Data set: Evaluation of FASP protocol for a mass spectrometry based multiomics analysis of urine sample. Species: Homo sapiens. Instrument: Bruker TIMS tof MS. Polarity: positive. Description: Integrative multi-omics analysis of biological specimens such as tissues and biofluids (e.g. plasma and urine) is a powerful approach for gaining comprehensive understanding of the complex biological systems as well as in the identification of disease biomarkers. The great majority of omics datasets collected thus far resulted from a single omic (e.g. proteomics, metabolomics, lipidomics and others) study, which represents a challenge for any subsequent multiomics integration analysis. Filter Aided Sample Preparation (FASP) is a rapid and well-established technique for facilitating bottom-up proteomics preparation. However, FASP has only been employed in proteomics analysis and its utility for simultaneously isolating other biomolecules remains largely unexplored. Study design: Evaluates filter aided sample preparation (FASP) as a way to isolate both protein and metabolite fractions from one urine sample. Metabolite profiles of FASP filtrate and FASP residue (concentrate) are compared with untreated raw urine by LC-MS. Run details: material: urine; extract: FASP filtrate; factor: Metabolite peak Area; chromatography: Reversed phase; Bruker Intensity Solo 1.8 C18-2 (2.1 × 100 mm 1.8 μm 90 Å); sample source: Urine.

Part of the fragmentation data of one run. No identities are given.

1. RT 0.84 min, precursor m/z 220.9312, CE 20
50-100%: 40.960 | 15-50%: 43.154, 56.405, 57.582, 78.501, 80.855, 95.311, 123.352, 193.481, 200.393, 210.779

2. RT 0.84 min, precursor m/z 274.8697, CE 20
50-100%: 46.988, 122.923, 185.943 | 15-50%: 42.045, 72.080, 84.080, 96.926, 140.916, 152.064, 182.959, 204.930, 235.090, 250.935 | 4-15%: 46.255, 46.324, 49.244, 72.183, 73.256, 78.967, 102.122, 105.853, 140.366, 140.620, 144.342, 156.759, 194.334, 266.852

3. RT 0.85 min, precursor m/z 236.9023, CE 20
50-100%: 96.078, 112.922 | 15-50%: 40.961, 108.037, 199.065, 228.233

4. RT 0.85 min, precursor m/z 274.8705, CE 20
50-100%: 84.958, 96.920, 122.925, 158.927, 198.936 | 15-50%: 90.976, 130.138, 140.916, 232.928 | 4-15%: 52.691, 54.004, 56.710, 78.245, 116.267, 125.434, 125.850, 130.376, 134.752, 146.442, 154.735, 156.920, 168.347, 169.901, 191.614, 192.991, 206.258, 264.253, 266.845

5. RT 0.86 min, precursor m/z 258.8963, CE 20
50-100%: 122.923, 216.947 | 15-50%: 124.139, 176.879, 188.950, 200.972, 235.962 | 4-15%: 59.146, 60.273, 84.124, 106.470, 116.431, 124.192, 167.826, 168.919, 203.359, 221.835

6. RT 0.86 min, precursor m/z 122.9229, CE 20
50-100%: 57.381, 100.640, 106.747

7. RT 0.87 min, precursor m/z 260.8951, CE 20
50-100%: 40.961, 161.014, 164.916, 170.970, 200.966 | 15-50%: 40.477, 44.542, 57.727, 68.503, 76.960, 85.082, 119.418, 234.722

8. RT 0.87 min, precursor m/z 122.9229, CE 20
50-100%: 42.033, 56.963 | 15-50%: 42.828, 72.472, 74.606

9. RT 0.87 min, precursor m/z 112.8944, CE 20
50-100%: 40.615, 53.460, 56.028, 110.720

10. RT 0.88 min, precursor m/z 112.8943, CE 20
50-100%: 84.080 | 4-15%: 49.279, 55.605, 79.126, 84.971

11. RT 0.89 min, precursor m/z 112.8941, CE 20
50-100%: 42.011, 87.067

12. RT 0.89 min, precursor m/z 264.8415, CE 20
50-100%: 80.947, 84.960, 196.866 | 15-50%: 56.964, 112.894, 130.884, 151.075, 180.892, 197.971 | 4-15%: 49.315, 55.518, 77.850, 112.037, 149.708, 166.651, 199.069
